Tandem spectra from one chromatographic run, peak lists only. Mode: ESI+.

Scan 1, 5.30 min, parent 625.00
[114.0928,19] [160.0761,28] [184.0741,28] [207.0660,37] [210.1295,25] [211.1363,20] [226.1596,58] [238.1593,18] [246.0797,40] [263.1265,17] [292.2277,26] [310.2383,19] [331.2099,100] [369.1189,17] [383.1131,18] [413.1999,20] [415.1955,24] [563.3774,27]

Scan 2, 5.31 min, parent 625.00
[114.0923,20] [135.0811,18] [160.0759,32] [184.0739,26] [207.0657,36] [210.1297,19] [218.0851,21] [226.1591,50] [238.1596,21] [246.0793,56] [263.1259,19] [292.2274,56] [310.2383,39] [331.2097,100] [369.1183,17] [383.1136,21] [413.1991,20] [563.3779,44]

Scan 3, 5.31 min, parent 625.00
[114.0929,24] [135.0808,22] [160.0767,38] [184.0743,31] [207.0661,39] [218.0847,21] [226.1600,54] [238.1599,26] [246.0798,60] [263.1269,25] [272.0847,17] [292.2279,74] [310.2385,51] [331.2101,100] [383.1147,22] [413.1996,21] [563.3783,58] [564.3824,16]

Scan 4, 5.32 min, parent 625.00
[114.0929,25] [135.0811,22] [160.0761,40] [184.0742,33] [207.0664,38] [226.1597,60] [238.1599,25] [246.0802,37] [263.1254,21] [272.0834,24] [292.2277,56] [310.2382,38] [331.2099,100] [369.1182,18] [383.1143,18] [413.1990,22] [481.2888,43] [563.3790,58]

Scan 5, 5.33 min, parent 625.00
[114.0923,26] [135.0810,21] [160.0764,39] [184.0742,28] [207.0662,36] [226.1597,62] [238.1593,19] [246.0789,19] [263.1255,20] [272.0841,30] [292.2281,28] [331.2094,100] [369.1187,19] [413.1983,20] [416.3372,21] [481.2884,85] [482.2916,20] [563.3780,66]

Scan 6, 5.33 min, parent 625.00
[114.0923,20] [129.0657,16] [130.0540,24] [135.0811,16] [147.0782,14] [160.0764,29] [184.0743,18] [207.0668,24] [226.1597,40] [263.1267,16] [272.0841,22] [331.2100,70] [413.1986,14] [416.3380,20] [472.2567,17] [481.2888,100] [482.2920,23] [563.3785,44]

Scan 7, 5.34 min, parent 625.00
[114.0927,12] [129.0658,15] [130.0523,18] [135.0807,11] [147.0778,14] [160.0765,19] [207.0663,15] [226.1598,21] [263.1262,10] [272.0839,10] [331.2094,36] [413.1990,10] [416.3376,9] [472.2561,14] [481.2890,100] [482.2921,24] [499.1596,10] [563.3781,23]

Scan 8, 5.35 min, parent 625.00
[91.0547,9] [114.0927,10] [128.0554,9] [129.0662,14] [130.0527,20] [135.0807,12] [147.0779,13] [160.0762,18] [207.0665,14] [226.1596,14] [263.1263,9] [331.2097,24] [413.1986,9] [472.2558,11] [481.2889,100] [482.2923,24] [499.1589,11] [563.3788,16]

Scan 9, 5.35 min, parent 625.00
[91.0547,11] [114.0924,12] [117.0592,13] [129.0663,15] [130.0545,24] [135.0813,14] [147.0788,13] [160.0764,23] [207.0667,19] [226.1597,16] [238.1600,13] [263.1260,10] [331.2093,26] [369.1194,10] [413.1983,12] [481.2889,100] [482.2922,24] [563.3793,16]

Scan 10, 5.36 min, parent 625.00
[91.0548,23] [114.0924,21] [117.0590,33] [129.0664,18] [130.0519,18] [135.0810,22] [160.0762,44] [207.0669,35] [226.1597,39] [238.1598,32] [331.2089,33] [369.1191,16] [373.1377,18] [383.1147,17] [413.1976,25] [481.2890,100] [482.2924,24] [563.3785,32]

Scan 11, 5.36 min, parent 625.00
[89.0393,22] [91.0546,26] [114.0920,22] [116.0506,27] [117.0585,63] [135.0811,26] [160.0763,50] [184.0747,25] [196.1112,21] [207.0659,40] [226.1596,100] [227.1645,22] [238.1599,46] [331.2091,30] [373.1378,48] [413.1982,32] [481.2888,55] [563.3782,52]

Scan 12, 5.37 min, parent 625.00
[89.0391,19] [91.0543,16] [104.0496,16] [116.0502,20] [117.0580,44] [160.0759,27] [180.0700,14] [196.1120,17] [207.0659,21] [210.1297,16] [226.1596,100] [227.1638,20] [238.1593,24] [260.0533,18] [373.1376,47] [413.1975,18] [466.1482,14] [563.3775,25]

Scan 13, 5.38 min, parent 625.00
[89.0390,17] [91.0542,13] [104.0498,17] [116.0506,20] [117.0578,40] [160.0746,22] [196.1123,15] [207.0660,15] [210.1294,12] [226.1597,100] [227.1637,19] [238.1595,12] [257.1055,14] [260.0538,22] [264.1385,12] [373.1373,58] [413.1970,14] [563.3784,13]

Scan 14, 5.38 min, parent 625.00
[89.0389,21] [91.0544,14] [104.0498,21] [116.0504,26] [117.0578,50] [160.0710,37] [180.0680,17] [196.1126,15] [207.0668,16] [226.0717,15] [226.1595,100] [227.1633,19] [257.1056,18] [257.1655,17] [260.0536,29] [264.1387,15] [373.1375,75] [413.1979,16]

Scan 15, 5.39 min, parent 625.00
[89.0389,30] [91.0543,21] [104.0502,30] [116.0505,36] [117.0581,71] [160.0680,78] [175.0866,37] [180.0674,36] [207.0664,22] [226.0720,30] [226.1596,100] [257.1060,24] [257.1657,57] [260.0537,33] [264.1393,21] [373.1377,82] [413.1974,20] [430.1838,31]

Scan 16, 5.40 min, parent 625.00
[89.0392,22] [91.0545,17] [104.0502,24] [116.0503,26] [117.0580,52] [160.0664,100] [162.0553,16] [175.0871,61] [180.0672,40] [207.0660,20] [208.0622,18] [209.0457,23] [226.0716,31] [226.1597,53] [257.1659,83] [373.1378,36] [413.1976,17] [430.1840,31]

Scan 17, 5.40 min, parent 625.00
[89.0393,11] [104.0500,12] [116.0501,13] [117.0586,27] [133.0534,12] [160.0655,100] [162.0558,13] [175.0872,69] [180.0672,28] [207.0660,15] [208.0625,11] [209.0459,16] [226.0723,24] [226.1594,23] [257.1657,94] [258.1689,17] [430.1843,19] [451.2788,11]

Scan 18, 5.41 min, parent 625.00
[114.0924,11] [117.0586,15] [148.0760,10] [160.0653,100] [161.0672,10] [162.0560,10] [175.0871,67] [180.0668,18] [207.0662,13] [209.0463,11] [214.1596,11] [226.0722,16] [226.1592,15] [242.1419,11] [257.1656,99] [258.1685,18] [430.1845,12] [451.2779,11]

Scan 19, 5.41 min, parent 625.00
[114.0925,13] [135.0813,10] [148.0762,11] [160.0655,100] [161.0672,10] [162.0554,10] [175.0871,66] [180.0675,20] [207.0663,15] [214.1596,11] [226.0719,15] [226.1596,21] [228.1714,11] [230.1907,13] [242.1422,10] [257.1658,99] [258.1689,18] [430.1838,11]

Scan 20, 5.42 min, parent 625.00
[114.0923,17] [160.0663,100] [162.0555,19] [175.0869,62] [180.0677,35] [207.0662,20] [208.0628,16] [209.0459,17] [226.0718,22] [226.1593,36] [228.1726,20] [230.1908,19] [249.1156,18] [257.1656,92] [258.1686,17] [262.1634,17] [430.1846,16] [494.2702,17]

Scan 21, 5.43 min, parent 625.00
[114.0929,26] [135.0813,27] [160.0693,100] [162.0556,43] [175.0871,50] [180.0674,74] [207.0661,37] [208.0624,34] [209.0458,39] [226.0720,52] [226.1592,57] [228.1741,42] [230.1911,30] [249.1159,35] [257.1656,69] [344.1870,31] [430.1839,35] [494.2702,36]

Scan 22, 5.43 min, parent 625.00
[135.0810,40] [160.0728,79] [162.0555,55] [180.0672,100] [206.0969,33] [207.0664,47] [208.0621,41] [209.0462,52] [226.0723,69] [226.1591,61] [228.1740,62] [230.1913,40] [238.1599,38] [249.1154,38] [257.1660,33] [344.1866,43] [430.1839,49] [494.2705,43]

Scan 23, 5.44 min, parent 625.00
[114.0922,41] [123.0810,47] [135.0814,59] [160.0751,86] [162.0555,61] [180.0672,100] [207.0665,58] [208.0627,45] [208.1123,41] [209.0461,53] [226.0726,77] [226.1598,77] [228.1740,80] [230.1914,54] [238.1598,64] [240.1754,58] [344.1866,39] [430.1850,58]

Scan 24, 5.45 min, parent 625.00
[114.0925,50] [123.0815,59] [135.0812,100] [160.0754,96] [162.0555,42] [180.0684,83] [207.0664,74] [208.1133,47] [222.1282,49] [223.1348,47] [226.0719,54] [226.1595,80] [228.1741,90] [230.1911,61] [238.1597,73] [240.1758,96] [292.2280,50] [430.1833,46]

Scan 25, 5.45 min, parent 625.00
[114.0927,31] [123.0815,41] [135.0812,100] [160.0751,61] [180.0680,35] [207.0664,47] [213.1516,25] [222.1289,27] [223.1350,24] [226.0724,29] [226.1600,47] [228.1741,63] [230.1911,32] [238.1602,40] [240.1754,65] [274.2178,35] [292.2278,59] [430.1839,24]

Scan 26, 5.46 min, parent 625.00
[114.0927,27] [123.0812,30] [135.0810,100] [160.0735,60] [180.0682,27] [207.0667,42] [212.1435,25] [213.1510,31] [222.1276,21] [226.1591,42] [228.1745,70] [230.1907,28] [238.1596,28] [240.1754,44] [274.2170,31] [292.2275,54] [342.1889,22] [430.1840,23]

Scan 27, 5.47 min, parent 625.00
[114.0927,25] [123.0814,21] [135.0809,100] [160.0720,66] [180.0680,20] [207.0666,42] [212.1438,31] [213.1514,33] [226.1594,45] [228.1745,78] [230.1911,28] [238.1604,25] [240.1750,35] [242.1414,24] [257.1653,21] [292.2284,36] [342.1898,22] [374.0970,24]

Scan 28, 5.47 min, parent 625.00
[114.0923,21] [135.0809,100] [149.0240,15] [160.0707,64] [207.0662,34] [210.1301,15] [212.1433,24] [213.1507,24] [226.1597,37] [228.1745,60] [230.1910,22] [238.1604,17] [240.1758,24] [242.1415,29] [257.1662,27] [318.0992,17] [416.1339,20] [564.3633,16]

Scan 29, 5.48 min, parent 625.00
[114.0924,20] [135.0810,100] [149.0243,17] [160.0704,59] [207.0663,35] [212.1437,20] [213.1509,15] [226.1596,36] [228.1748,47] [230.1910,25] [240.1757,16] [242.1422,31] [242.1910,15] [257.1656,26] [318.0986,20] [416.1328,26] [451.2794,16] [564.3634,23]

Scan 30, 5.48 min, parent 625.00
[114.0927,26] [130.0645,18] [135.0811,100] [149.0243,26] [160.0719,69] [207.0662,49] [212.1449,20] [226.1597,45] [228.1740,48] [230.1913,35] [238.1602,17] [242.1420,28] [242.1913,23] [257.1668,24] [318.0985,29] [416.1330,40] [451.2786,27] [564.3636,29]

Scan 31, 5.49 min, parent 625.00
[114.0926,41] [130.0647,27] [135.0810,100] [149.0241,38] [160.0735,96] [175.1194,27] [207.0662,98] [226.1596,83] [228.1739,67] [230.1910,61] [238.1597,32] [242.1911,39] [318.0982,49] [369.1204,29] [416.1329,65] [451.2784,49] [519.2228,30] [564.3623,30]

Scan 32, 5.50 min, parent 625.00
[91.0546,25] [114.0924,38] [130.0651,25] [135.0810,53] [149.0237,26] [160.0750,76] [207.0663,99] [210.1302,23] [211.1370,31] [226.1598,100] [228.1737,52] [230.1908,51] [238.1599,34] [242.1909,35] [318.0989,32] [369.1190,26] [416.1329,41] [451.2788,29]

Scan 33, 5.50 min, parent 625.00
[91.0549,20] [114.0925,29] [115.0544,18] [135.0808,30] [160.0758,57] [196.1128,19] [207.0660,71] [208.1125,19] [211.1368,33] [226.1597,100] [227.1664,23] [228.1734,34] [230.1912,41] [238.1602,26] [242.1913,25] [369.1199,21] [416.1329,21] [516.2847,28]

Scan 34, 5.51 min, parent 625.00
[91.0550,22] [114.0927,33] [130.0649,23] [135.0817,25] [160.0760,58] [207.0665,68] [211.1365,33] [214.1596,20] [226.1600,100] [227.1654,21] [228.1728,28] [230.1911,40] [238.1595,22] [240.1037,22] [242.1919,23] [340.1921,25] [369.1204,21] [516.2834,41]

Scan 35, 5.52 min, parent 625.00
[91.0552,33] [114.0925,46] [115.0547,30] [130.0658,34] [135.0812,31] [160.0762,83] [198.1285,35] [207.0661,80] [211.1363,30] [214.1595,33] [226.1598,100] [228.1718,34] [230.1913,52] [240.1029,45] [258.1132,35] [340.1917,53] [516.2829,62] [516.7849,30]

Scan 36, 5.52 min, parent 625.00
[91.0549,42] [114.0924,58] [115.0550,33] [130.0652,37] [135.0817,39] [160.0764,100] [198.1276,46] [207.0666,88] [214.1600,48] [226.1599,89] [230.1914,66] [240.1036,70] [242.1918,35] [258.1128,54] [261.1103,33] [340.1917,80] [369.1198,32] [516.2839,52]

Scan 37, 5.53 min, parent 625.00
[91.0544,39] [114.0925,60] [120.0809,45] [130.0654,36] [160.0764,100] [198.1279,34] [207.0663,86] [212.1443,34] [214.1599,39] [226.1599,66] [228.1720,46] [230.1909,61] [240.1025,62] [242.1907,37] [258.1121,52] [340.1917,78] [431.2250,35] [516.2828,34]

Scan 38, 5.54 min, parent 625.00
[114.0925,60] [120.0810,54] [130.0639,42] [160.0763,100] [166.0865,41] [175.1185,35] [199.1360,49] [207.0659,84] [226.1597,54] [228.1740,80] [230.1905,58] [240.1025,40] [241.1229,46] [242.1909,42] [273.1400,38] [340.1918,50] [431.2261,47] [564.3636,45]

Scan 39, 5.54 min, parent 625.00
[91.0550,24] [114.0928,41] [120.0817,43] [123.0808,31] [130.0651,27] [160.0765,77] [166.0862,28] [174.0562,33] [199.1360,81] [207.0664,56] [226.1599,41] [228.1748,100] [230.1913,39] [241.1233,30] [242.1918,33] [273.1396,28] [431.2273,28] [564.3632,56]

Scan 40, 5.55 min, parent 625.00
[104.0499,29] [114.0928,30] [117.0588,27] [120.0816,22] [123.0812,27] [159.0322,24] [160.0766,52] [174.0556,44] [198.1286,21] [199.1362,77] [207.0663,37] [226.1597,33] [228.1752,100] [230.1909,25] [238.1603,20] [242.1912,20] [273.1398,20] [564.3633,48]

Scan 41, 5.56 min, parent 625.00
[89.0389,28] [104.0501,73] [105.0583,27] [114.0926,30] [116.0504,32] [117.0580,49] [123.0807,33] [133.0531,37] [159.0324,45] [160.0762,56] [174.0555,70] [199.1363,76] [207.0660,36] [226.1595,40] [228.1749,100] [230.1904,22] [238.1600,22] [564.3629,53]

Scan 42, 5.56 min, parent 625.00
[89.0390,35] [104.0501,100] [105.0587,37] [114.0922,21] [116.0506,43] [117.0583,63] [123.0811,29] [133.0530,52] [136.0764,22] [144.0452,29] [159.0319,46] [160.0761,44] [174.0558,77] [199.1360,35] [207.0661,23] [226.1598,28] [228.1743,56] [564.3638,35]

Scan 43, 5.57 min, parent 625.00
[89.0392,36] [90.0462,17] [104.0503,100] [105.0580,37] [116.0504,43] [117.0579,55] [123.0811,21] [133.0529,50] [136.0769,14] [144.0453,29] [145.0527,14] [159.0323,37] [160.0763,30] [174.0558,59] [207.0664,18] [226.1599,16] [228.1744,26] [564.3640,21]

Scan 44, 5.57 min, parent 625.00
[89.0391,34] [90.0462,18] [91.0543,12] [104.0501,100] [105.0578,38] [114.0928,12] [116.0503,43] [117.0580,55] [123.0809,13] [132.0451,12] [133.0529,51] [144.0452,28] [145.0527,14] [159.0321,38] [160.0765,24] [174.0556,56] [207.0661,13] [228.1742,19]

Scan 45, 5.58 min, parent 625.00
[89.0393,34] [90.0460,18] [91.0543,10] [104.0501,100] [105.0577,37] [116.0502,42] [117.0580,52] [132.0451,13] [133.0530,54] [144.0453,29] [145.0523,13] [159.0322,43] [160.0760,21] [161.0483,10] [174.0556,62] [228.1748,19] [240.1754,14] [396.2736,11]

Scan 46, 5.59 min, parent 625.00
[89.0390,36] [90.0459,17] [103.0431,14] [104.0500,100] [105.0576,35] [116.0502,43] [117.0577,51] [133.0529,50] [144.0450,30] [145.0519,13] [159.0320,64] [160.0761,21] [174.0556,94] [175.0584,12] [228.1748,26] [238.1610,12] [240.1753,24] [396.2724,14]

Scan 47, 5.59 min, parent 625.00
[89.0390,24] [90.0462,12] [103.0431,15] [104.0499,70] [105.0573,23] [116.0500,30] [117.0577,37] [133.0529,37] [144.0449,23] [159.0320,67] [160.0762,17] [174.0555,100] [175.0585,11] [228.1749,26] [238.1602,14] [240.1752,26] [396.2726,13] [538.2974,11]

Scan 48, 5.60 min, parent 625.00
[89.0391,17] [103.0434,15] [104.0499,47] [105.0583,18] [116.0502,23] [117.0579,28] [133.0529,25] [144.0448,17] [159.0322,65] [160.0760,19] [174.0556,100] [175.0581,12] [207.0667,11] [228.1747,26] [238.1603,20] [240.1753,30] [505.3730,10] [538.2961,13]

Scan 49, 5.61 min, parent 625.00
[89.0389,12] [103.0427,13] [104.0498,32] [114.0926,13] [116.0502,16] [117.0583,22] [133.0528,18] [144.0449,14] [159.0323,68] [160.0763,24] [174.0556,100] [207.0668,16] [226.1597,14] [228.1749,28] [238.1601,38] [240.1754,37] [505.3730,21] [564.3640,15]

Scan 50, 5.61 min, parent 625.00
[103.0434,14] [104.0501,19] [114.0924,18] [117.0585,18] [159.0322,70] [160.0763,36] [174.0555,100] [196.1128,12] [207.0659,24] [210.1309,17] [226.1595,22] [228.1742,23] [230.1909,12] [238.1601,53] [240.1755,42] [452.3128,14] [505.3728,34] [564.3635,17]

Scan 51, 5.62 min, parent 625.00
[114.0922,21] [117.0585,17] [135.0817,15] [159.0321,70] [160.0763,49] [174.0554,100] [207.0662,29] [210.1298,23] [226.1592,30] [228.1736,19] [230.1918,15] [238.1598,50] [240.1752,46] [244.2067,16] [479.1533,17] [505.3732,34] [525.2623,13] [564.3642,16]

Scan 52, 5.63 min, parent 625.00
[114.0923,31] [130.0647,22] [135.0807,21] [159.0320,66] [160.0761,70] [174.0555,100] [207.0659,42] [210.1305,32] [226.1594,38] [228.1738,18] [230.1910,19] [238.1596,42] [240.1756,57] [242.1908,20] [244.2066,20] [479.1542,24] [505.3729,22] [525.2611,25]

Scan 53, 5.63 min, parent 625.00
[114.0928,45] [117.0592,29] [130.0658,32] [159.0324,50] [160.0764,100] [174.0556,78] [207.0661,59] [208.1124,33] [210.1304,42] [226.1600,50] [230.1915,31] [238.1600,40] [240.1759,82] [242.1918,25] [244.2064,28] [479.1545,34] [525.2599,34] [564.3644,30]

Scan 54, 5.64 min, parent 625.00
[91.0554,28] [114.0923,40] [117.0593,30] [130.0653,34] [160.0762,100] [174.0551,36] [207.0661,54] [208.1125,96] [209.1160,32] [210.1309,32] [226.1596,48] [230.1908,32] [238.1602,34] [240.1753,78] [242.1908,28] [244.2068,31] [479.1534,26] [564.3630,51]

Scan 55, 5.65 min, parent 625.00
[91.0545,10] [114.0925,16] [130.0648,10] [160.0761,32] [193.0884,17] [207.0663,19] [208.1128,100] [209.1163,23] [210.1272,12] [224.1435,10] [226.1592,17] [228.1736,11] [230.1914,12] [238.1592,11] [240.1755,31] [242.1907,11] [244.2064,12] [564.3624,23]

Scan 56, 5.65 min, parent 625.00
[114.0928,8] [160.0763,15] [165.0701,9] [192.0806,7] [193.0891,17] [207.0657,9] [207.1038,8] [208.1127,100] [209.1161,21] [222.1280,10] [226.1591,8] [228.1715,7] [230.1908,7] [240.1752,16] [244.2065,7] [265.1093,10] [386.2158,7] [564.3624,13]

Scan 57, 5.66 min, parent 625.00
[114.0928,5] [152.0621,5] [160.0761,8] [165.0702,8] [191.0742,4] [192.0806,6] [193.0887,17] [207.0656,5] [207.1045,8] [208.1127,100] [209.1160,18] [210.1267,5] [222.1283,12] [228.1737,4] [240.1754,9] [265.1098,10] [386.2149,4] [564.3628,8]

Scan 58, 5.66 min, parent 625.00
[152.0620,5] [160.0763,7] [165.0702,9] [191.0739,5] [192.0808,7] [193.0888,17] [194.0944,4] [207.0664,5] [207.1044,8] [208.1127,100] [209.1160,17] [210.1270,5] [222.1284,12] [226.1594,4] [228.1740,5] [240.1752,7] [265.1100,10] [564.3627,5]

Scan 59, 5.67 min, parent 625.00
[152.0620,5] [160.0760,7] [165.0704,9] [191.0736,4] [192.0811,6] [193.0887,16] [194.0947,4] [207.0658,5] [207.1039,7] [208.1127,100] [209.1160,16] [210.1265,5] [222.1283,13] [226.1598,6] [228.1742,6] [240.1755,6] [265.1098,10] [560.3079,4]

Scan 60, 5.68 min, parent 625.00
[114.0927,5] [152.0620,5] [160.0763,10] [165.0701,9] [191.0740,4] [192.0808,6] [193.0888,16] [207.0662,6] [207.1042,7] [208.1127,100] [209.1163,16] [210.1280,6] [222.1283,12] [226.1598,11] [228.1743,10] [240.1754,6] [265.1105,9] [560.3094,5]

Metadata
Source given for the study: cover crops
Preparation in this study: Root exudates from hydroponic cultures; Acquity UPLC (T3 column) with Xevo G2-XS Q-TOF, positive mode, DIA acquisition.
Study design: Root exudates of 19 cover crop species grown hydroponically were profiled by LC-MS/MS in DIA mode. The design compares exudate chemistry across crop species, with three replicates per species plus QC, prep and water blanks.
Setting: hydroponic
Method: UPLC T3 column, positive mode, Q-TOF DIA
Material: root exudate
Study: CoverCrop RootExudates LCMS/MS DIA
